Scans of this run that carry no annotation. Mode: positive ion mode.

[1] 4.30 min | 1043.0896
mz,intensity
337.2513,6
462.2662,43
463.2700,12
464.2695,6
480.2758,100
481.2792,26
482.2767,10
498.2873,69
499.2932,20
500.2929,8
516.3006,37
517.3012,9
518.3091,4
520.2716,7
538.2805,90
539.2860,27
540.2827,12
1031.5963,33
1032.4884,4
1032.6003,20
1033.6012,9
1034.6146,3

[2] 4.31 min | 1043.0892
mz,intensity
337.2556,6
462.1818,4
462.2662,55
463.2674,13
464.2715,6
480.2773,100
481.2824,34
482.2781,9
498.2857,68
499.2876,18
500.3027,6
516.2067,4
516.2987,41
517.2991,9
520.2724,10
538.2819,99
539.2825,32
540.2830,12
1013.5914,5
1031.5885,31
1032.5813,18
1033.5933,9

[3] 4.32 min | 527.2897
mz,intensity
126.0239,17
148.0056,60
208.0633,16
209.1340,13
227.1461,23
319.2450,29
320.2471,8
337.2477,64
338.2558,23
395.2520,11
413.2647,27
462.2649,100
463.2680,28
464.2723,9
480.2769,35
481.2720,11
484.2474,54
485.2532,10
502.2569,25
520.2692,74
521.2686,20
522.2720,9

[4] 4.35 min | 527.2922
mz,intensity
126.0253,24
148.0039,57
208.0691,10
213.1675,10
227.1452,24
319.2452,17
337.2523,61
338.2541,17
355.2717,9
395.2383,9
413.2643,27
462.2657,100
463.2648,23
464.2662,8
480.2791,27
484.2499,45
485.2422,13
502.2553,18
520.1907,9
520.2684,51
521.2756,24
522.2631,8

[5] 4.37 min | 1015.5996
mz,intensity
319.2468,6
320.2484,4
337.1929,5
337.2488,32
338.2564,9
354.1754,6
462.2638,100
463.2002,7
463.2586,25
464.1718,5
464.2780,62
465.2291,4
465.2801,20
480.2765,99
481.2809,40
482.2129,4
482.2809,14
483.2747,7
498.2915,24
499.2867,8
516.2994,5
538.2899,6

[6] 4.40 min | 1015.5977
mz,intensity
227.1435,5
337.2501,38
338.2591,8
355.2623,6
462.1348,6
462.2648,100
463.2663,20
464.2786,61
465.2875,14
466.2925,8
480.1723,5
480.2809,83
481.2196,7
481.2828,17
482.2184,5
482.2479,6
482.2818,14
498.2892,22
499.2808,12
500.2949,4
516.2875,10
538.2833,8

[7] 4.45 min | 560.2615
mz,intensity
145.0780,2
148.0074,2
151.0060,2
196.2086,2
484.2524,2
558.2382,2
560.2612,100

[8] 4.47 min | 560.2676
mz,intensity
107.0938,3
229.0838,2
297.0860,4
308.1343,3
464.2297,2
518.2495,3
558.1345,3
558.2565,4
560.2634,100

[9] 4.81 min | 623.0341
mz,intensity
267.9436,4
289.9410,6
290.9243,5
291.9373,4
329.9553,5
331.9512,10
333.9545,5
351.9575,8
353.9538,6
393.9710,23
395.9649,4
413.9748,14
415.9714,11
455.9900,21
457.9791,7
475.9905,23
477.9865,37
540.0056,100
541.0076,11
558.0186,36
559.0295,4
623.0339,96

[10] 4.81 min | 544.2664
mz,intensity
128.0124,1
129.0919,2
140.0665,2
142.9380,2
148.0047,2
149.0787,1
410.2828,2
426.9794,1
542.2033,1
542.2604,4
544.2670,100

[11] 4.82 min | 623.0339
mz,intensity
125.9954,5
287.9474,6
289.9391,8
331.9523,15
332.9377,5
333.9456,5
351.9597,9
353.9548,8
373.9615,6
393.9699,24
413.9763,14
415.9733,19
455.9879,21
457.9852,8
475.9940,26
477.9910,42
478.9848,6
540.0068,100
541.0087,11
558.0168,36
559.0127,5
623.0339,94

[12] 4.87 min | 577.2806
mz,intensity
128.0558,4
140.0722,7
142.9414,38
144.9345,6
145.1004,5
160.9518,6
179.1366,5
187.0285,6
250.1702,5
365.2270,5
457.3437,6
499.2798,4
520.2499,6
526.2878,6
526.3177,5
534.2083,5
538.2503,21
544.2700,5
556.2575,13
574.2198,6
575.2711,4
577.2784,100

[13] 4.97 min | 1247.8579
mz,intensity
355.2617,3
373.2730,22
374.2740,12
375.2742,2
391.2802,3
426.3191,9
427.3256,6
431.2745,100
432.2795,26
433.2831,4
449.2869,14
450.2930,4
817.5889,4
818.5880,5
819.5802,2
839.5690,39
840.5680,20
841.5718,5

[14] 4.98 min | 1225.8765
mz,intensity
355.2605,11
356.2695,3
373.1543,2
373.2728,100
374.2751,25
375.2730,6
391.2821,5
799.5477,3
799.5807,3
817.5890,11
818.5730,4
818.6071,4
819.6019,2

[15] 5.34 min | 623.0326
mz,intensity
245.9369,6
269.9384,6
287.9472,6
289.9428,8
290.9305,7
291.9431,6
309.9515,6
329.9580,6
331.9515,8
351.9609,9
353.9554,6
393.9677,28
413.9788,16
415.9728,15
455.9860,23
457.9807,8
475.9941,26
477.9894,44
540.0055,100
541.0106,10
558.0186,33
623.0322,92

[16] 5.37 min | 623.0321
mz,intensity
125.9964,4
287.9429,6
289.9422,8
290.9305,5
331.9520,14
333.9475,6
351.9596,14
353.9630,4
371.9660,4
393.9713,23
413.9762,17
415.9689,14
455.9852,21
457.9868,5
475.9925,26
477.9871,39
478.9725,4
494.0112,5
540.0044,100
541.0090,10
558.0174,36
623.0336,85

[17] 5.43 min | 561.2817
mz,intensity
96.0146,4
109.1100,5
142.9393,87
144.9374,13
148.0052,6
222.0726,4
426.3625,4
441.3373,5
558.2498,4
561.2836,100

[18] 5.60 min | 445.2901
mz,intensity
129.0702,4
131.0359,4
161.1281,6
173.1406,6
269.1014,4
332.9576,4
445.2898,100

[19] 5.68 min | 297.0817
mz,intensity
97.0904,8
225.0503,24
227.0266,13
229.0203,8
247.0163,14
249.9833,9
253.1891,6
259.1689,7
264.9960,7
266.0189,7
266.9937,62
269.0060,10
269.9908,8
281.0485,20
283.0287,100
284.0357,42
285.0062,14
285.0323,18

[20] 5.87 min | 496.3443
mz,intensity
125.0060,12
135.0033,11
145.0073,5
184.0739,100
207.9415,5
211.1501,5
305.9534,5
313.2807,6
457.2801,5

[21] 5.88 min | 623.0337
mz,intensity
287.9497,4
289.9429,8
290.9277,4
309.9529,5
329.9595,6
331.9512,12
351.9598,10
352.9398,4
353.9530,6
371.9665,4
393.9695,25
395.9619,6
413.9701,12
415.9684,13
455.9804,23
457.9782,8
475.9945,23
477.9908,45
540.0062,100
541.0097,9
558.0135,33
623.0336,89

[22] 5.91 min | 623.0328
mz,intensity
269.9352,5
274.9381,5
289.9405,9
290.9275,7
291.9367,6
309.9427,5
331.9532,15
333.9484,6
351.9593,6
393.9683,28
395.9661,6
413.9787,18
415.9692,12
455.9890,20
457.9760,9
475.9973,27
477.9880,40
478.9878,8
540.0049,100
541.0099,13
558.0187,39
623.0302,85

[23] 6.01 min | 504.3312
mz,intensity
104.1125,29
146.9694,8
203.0442,5
270.8059,5
328.8093,5
445.2656,100
446.2549,14
504.3361,15

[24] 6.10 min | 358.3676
mz,intensity
98.9935,24
102.0910,24
106.0915,33
132.0407,26
249.9719,29
308.0885,27
340.3549,100

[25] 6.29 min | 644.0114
mz,intensity
134.9981,8
190.9440,7
205.1698,5
332.8782,7
335.1225,100
336.1396,14
365.1456,6
409.1164,5

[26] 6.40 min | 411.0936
mz,intensity
224.0794,6
225.0560,10
227.0454,9
291.1314,5
411.0899,100

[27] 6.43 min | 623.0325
mz,intensity
287.9441,5
289.9427,6
290.9251,6
331.9521,13
333.9525,5
349.9659,5
351.9619,11
353.9603,5
393.9685,19
413.9753,14
415.9727,15
455.9846,18
457.9839,10
475.9971,28
477.9880,49
478.9883,5
494.0031,6
540.0087,89
541.0140,13
557.9567,8
558.0192,37
623.0327,100

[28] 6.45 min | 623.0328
mz,intensity
125.9965,9
247.9305,5
269.9379,5
287.9486,5
289.9448,10
291.9415,5
331.9549,11
351.9593,11
353.9526,6
373.9609,5
393.9709,26
413.9763,16
415.9727,14
455.9871,24
457.9872,8
475.9965,24
477.9854,37
539.9049,6
540.0048,100
541.0160,9
558.0178,32
623.0321,81

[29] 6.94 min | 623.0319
mz,intensity
269.9341,5
287.9502,6
289.9429,8
290.0055,5
309.9500,6
331.9565,16
333.9500,5
351.9583,11
353.9574,7
373.9689,7
393.9730,30
395.9703,7
413.9728,14
415.9728,9
455.9889,17
457.9828,10
475.9931,24
477.9912,35
540.0076,100
541.0056,11
558.0193,38
623.0317,98

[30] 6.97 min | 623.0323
mz,intensity
269.9409,6
287.9464,7
289.9462,6
329.9615,5
331.9489,11
333.9478,7
351.9598,7
352.9513,6
353.9528,7
373.9644,6
393.9679,25
413.9746,19
415.9725,13
455.9840,17
457.9826,7
475.9864,19
477.9891,44
478.9918,6
540.0059,100
541.0028,12
558.0112,37
623.0321,78

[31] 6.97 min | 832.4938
mz,intensity
97.1075,4
126.0532,4
135.0075,4
144.0668,6
168.0720,4
175.0195,3
177.0589,3
184.0741,100
185.0780,9
186.0753,17
198.0493,3
200.9494,6
204.0882,19
205.0944,6
274.0833,14
282.2776,9
292.0910,4
366.1321,13
538.8588,3
652.5897,5
664.6166,7
682.6353,5

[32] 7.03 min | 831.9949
mz,intensity
126.0529,4
138.0605,3
166.1628,3
184.0733,100
185.0773,7
186.0790,8
187.0820,3
204.0905,26
206.0853,4
226.9528,4
274.0941,8
282.2835,4
292.0922,5
366.1311,16
367.1306,4
420.8815,3
646.6277,3
664.6249,6
665.6323,6
682.6408,7
683.6060,4
771.5023,4

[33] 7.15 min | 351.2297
mz,intensity
104.1150,4
125.0033,11
184.0191,4
184.0744,100
185.0766,4
236.2388,6
237.2494,4
264.2702,51
265.2784,4
349.2026,4

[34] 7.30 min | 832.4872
mz,intensity
126.0527,4
135.0076,4
144.0694,6
184.0746,100
185.0753,4
186.0748,15
204.0833,24
205.0846,6
274.0927,18
282.2665,3
292.0996,6
325.2091,3
366.0689,4
366.1420,13
473.1787,3
647.5161,5
664.6377,6
682.6238,9
683.6464,7
771.4911,4
830.5602,6
830.5967,7

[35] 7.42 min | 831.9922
mz,intensity
126.0551,3
138.0528,7
144.0681,4
166.0264,4
167.0453,4
178.0326,3
184.0753,100
185.0754,7
186.0756,17
197.0464,6
204.0879,39
205.0771,4
274.0932,12
275.0942,4
314.0394,3
366.1397,11
664.5502,3
664.6234,6
665.6139,4
682.6317,8
682.6724,6
683.6240,5

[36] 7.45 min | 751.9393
mz,intensity
126.0537,4
127.0494,3
135.0113,4
138.0457,6
168.0651,3
184.0073,3
184.0754,100
185.0786,3
186.0323,3
186.0746,10
187.0828,3
204.0553,4
204.0872,26
208.2119,3
264.2718,7
274.0982,9
292.0952,4
303.1898,3
437.1969,4
569.4540,4
693.4495,3
693.4952,3

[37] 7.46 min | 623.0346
mz,intensity
125.9951,5
204.9748,4
331.9560,18
351.9570,13
352.9445,5
353.9588,4
371.9693,5
373.9648,7
393.9731,23
395.9676,6
413.9801,14
415.9738,15
416.9618,4
455.9888,20
457.9798,7
475.9962,13
477.9911,37
478.9785,6
540.0078,100
541.0072,11
558.0183,30
623.0294,78

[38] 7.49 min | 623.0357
mz,intensity
125.9936,8
204.9769,6
245.9352,7
287.9457,9
290.9247,6
291.9443,8
331.9543,18
333.9549,9
351.9594,14
353.9585,10
393.9647,27
413.9803,23
415.9749,16
455.9824,22
457.9807,10
475.9974,30
477.9915,50
479.0007,7
540.0049,100
541.0046,16
558.0167,41
623.0352,99

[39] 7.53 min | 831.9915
mz,intensity
126.0496,3
135.0084,3
138.0557,3
167.0394,4
184.0752,100
185.0789,8
186.0803,9
204.0531,3
204.0865,20
205.0892,2
274.0932,9
366.0696,3
366.1417,11
653.5811,3
664.5748,3
664.6304,8
665.5716,3
682.6270,8
683.6114,3

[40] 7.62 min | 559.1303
mz,intensity
128.9547,2
184.0725,3
200.9562,2
225.0564,2
226.0659,2
226.9567,3
300.0569,3
301.0529,2
310.2760,2
559.1287,100

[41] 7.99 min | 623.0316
mz,intensity
204.9759,7
285.9490,7
287.9471,9
289.9362,9
331.9517,12
334.9286,8
351.9487,9
353.9610,12
373.9658,8
393.9672,26
413.9669,26
415.9722,13
455.9917,25
457.9828,7
475.9945,29
477.9887,46
478.9767,9
493.9934,7
540.0046,88
541.0174,11
558.0180,39
623.0337,100

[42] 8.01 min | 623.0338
mz,intensity
125.9972,7
289.9425,10
291.9387,6
311.9481,12
331.9550,18
351.9650,14
353.9569,7
393.9707,29
395.9587,7
413.9758,24
414.9649,6
415.9703,22
455.9048,6
455.9880,21
457.9890,8
475.9938,32
477.9918,44
478.9899,8
540.0048,100
541.0109,16
558.0140,44
623.0287,88

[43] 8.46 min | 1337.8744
mz,intensity
144.0677,5
186.0758,13
204.0898,100
205.0885,11
222.0927,8
226.9575,5
264.2617,6
366.0999,3
366.1371,22
437.1863,4
528.1920,6
579.9080,3
612.5778,3
630.6315,6
792.6947,4
828.5323,6
835.6676,3
845.5938,3
854.5928,3
1135.9421,3
1319.8757,4
1320.8746,4

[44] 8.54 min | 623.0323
mz,intensity
125.9943,5
204.9752,4
269.9306,4
274.9283,5
331.9482,13
349.9680,5
351.9600,17
352.9413,6
393.9742,26
413.9839,12
415.9686,14
416.9676,5
455.9903,21
457.9878,5
475.9946,24
477.9891,29
478.9910,12
539.8967,7
540.0074,90
541.0045,8
558.0115,25
623.0320,100

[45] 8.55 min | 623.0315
mz,intensity
269.9381,8
274.9370,6
289.9500,8
290.9287,8
331.9558,15
333.9585,6
351.9614,8
373.9641,10
393.9727,22
413.9738,11
415.9709,16
455.9785,16
457.9761,10
475.9964,23
477.9929,30
478.9753,11
539.9243,8
540.0092,100
540.9481,6
541.0069,10
558.0143,27
623.0311,80

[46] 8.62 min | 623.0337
mz,intensity
158.9721,9
274.9352,9
289.9344,8
329.9664,8
331.9470,26
333.9193,7
349.9626,8
351.9553,18
353.9631,7
373.9763,8
393.9678,35
413.9767,18
415.9692,14
455.9859,28
457.9891,7
475.9928,28
477.9849,36
478.9785,7
540.0092,91
540.9990,16
558.0237,35
623.0317,100

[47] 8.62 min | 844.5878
mz,intensity
111.1115,3
117.0729,3
143.0173,3
146.9902,5
158.9690,7
164.9920,3
184.0742,100
185.0744,4
196.0719,14
200.9516,7
226.9521,7
255.2755,4
264.2643,5
265.2696,3
266.2628,3
336.9323,4
363.2826,3
370.8602,4
659.4648,4
661.5121,17
662.5106,7
785.5026,8

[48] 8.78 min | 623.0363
mz,intensity
158.9647,8
216.9267,9
226.9554,20
289.9156,8
289.9445,9
290.9188,7
331.9276,9
351.9386,11
351.9639,19
352.7850,6
393.9703,35
395.9580,9
413.9748,21
415.9752,16
455.9877,19
475.9890,22
477.9781,31
539.9202,9
540.0037,100
541.0215,10
558.0173,28
623.0364,88

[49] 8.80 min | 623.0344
mz,intensity
216.9172,10
218.9176,7
226.9529,12
269.9379,7
331.9583,13
333.9512,7
351.9532,13
352.9395,8
353.9611,12
393.9673,21
413.9855,10
415.9628,10
416.9601,7
455.9831,37
457.9983,7
475.9884,29
477.9902,27
493.9979,6
540.0051,100
540.9932,16
558.0192,22
623.0333,67

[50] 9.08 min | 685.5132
mz,intensity
158.9608,9
200.9294,5
206.8936,6
216.9222,39
218.9253,16
226.9546,10
284.8223,7
317.0993,5
317.1695,100
318.0971,6
318.1721,23
685.5167,36

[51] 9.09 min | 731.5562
mz,intensity
158.9690,15
184.0759,100
185.0818,13
200.9436,11
216.9295,11
222.9849,4
226.9497,17
252.8723,7
253.8755,3
259.2481,3
267.9832,3
294.9348,4
320.8601,4
336.9011,4
349.8275,3
363.0919,3
363.2137,61
364.2158,13
365.2094,9
394.8883,4
660.6024,4
731.5565,29

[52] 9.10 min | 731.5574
mz,intensity
146.9884,10
158.9617,10
183.1216,3
184.0178,3
184.0369,3
184.0750,100
184.8836,4
185.0767,3
200.9550,10
226.9015,5
226.9522,24
294.9519,3
320.8431,4
324.8911,2
336.9251,4
349.2060,3
363.2147,49
364.2170,16
365.2202,7
392.8778,4
556.8929,3
731.5658,16

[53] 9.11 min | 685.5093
mz,intensity
134.9912,6
143.9864,5
158.9673,11
167.0612,6
175.0373,7
208.8937,8
216.9236,14
218.9299,10
226.9540,12
243.9401,6
284.8181,8
317.0882,7
317.1712,100
318.1307,5
318.1817,23
319.9969,5
352.7679,7
418.7988,5
547.4803,5

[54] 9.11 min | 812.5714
mz,intensity
158.9612,8
184.0729,100
185.0784,17
200.9573,18
216.9245,11
218.9188,8
226.9492,29
243.9436,7
270.9774,21
323.9072,5
336.8517,6
336.9173,14
404.9204,23
472.8881,8
540.9034,6
609.5274,6
753.4349,7
754.4808,6
755.4307,6
755.4872,9
809.5825,6
810.6058,6

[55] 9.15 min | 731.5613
mz,intensity
95.0937,3
124.9974,4
137.1321,2
158.9642,2
184.0748,65
187.1447,2
190.9230,4
200.9433,4
226.9516,18
252.8772,4
256.9630,2
264.9070,2
294.9207,3
320.8654,6
324.8911,5
349.2012,7
362.9239,2
363.0580,3
363.2137,100
364.2173,17
365.2070,10
731.5607,34

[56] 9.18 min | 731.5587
mz,intensity
158.9668,3
184.0757,20
185.0831,2
200.9497,5
216.9288,2
226.9507,10
349.2014,3
363.0963,3
363.2117,100
364.2071,17
365.2119,3
731.5534,37

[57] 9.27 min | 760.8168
mz,intensity
135.0034,7
158.9643,17
184.0731,46
185.0797,8
200.9505,27
216.9227,67
217.9295,9
218.9233,24
226.9541,100
270.9778,7
285.0136,9
286.0739,7
294.9402,10
352.7981,8
352.8880,14
354.8775,7
362.9208,13
391.2423,10
392.2644,12
393.2181,16
420.8645,11
555.2894,9

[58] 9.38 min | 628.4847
mz,intensity
127.0459,3
148.0031,3
158.9661,20
159.9672,3
161.0215,4
184.8810,4
200.9544,11
216.9195,4
218.9247,5
226.9560,18
252.8681,3
270.9662,4
394.8724,3
560.3658,6
560.4016,8
560.4969,100
561.3819,5
561.4445,9
561.5006,41
562.4067,3
562.4917,3
571.4017,3

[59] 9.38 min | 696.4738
mz,intensity
135.0052,3
158.9602,9
174.9406,3
200.9534,17
216.9162,10
217.9488,3
218.9224,3
226.9513,28
270.9743,4
368.7845,3
425.1081,4
495.2727,3
504.7876,3
560.2635,4
560.4212,6
560.4967,100
561.4327,9
561.5131,35
562.5014,15

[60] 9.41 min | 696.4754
mz,intensity
135.0079,3
158.9254,4
158.9507,7
158.9648,8
200.9156,3
200.9528,9
216.9189,8
218.8785,3
218.9162,6
222.9782,3
226.9542,18
363.8016,3
560.2606,3
560.4096,12
560.4988,100
561.3900,4
561.5029,44
562.4866,3
563.4970,3
569.4188,3
694.4688,3
694.5461,4

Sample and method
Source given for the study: animalia
Acquired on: maXis
Preparation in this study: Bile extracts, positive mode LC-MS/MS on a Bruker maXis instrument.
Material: bile
Method: positive mode LC-MS/MS, maXis
Project: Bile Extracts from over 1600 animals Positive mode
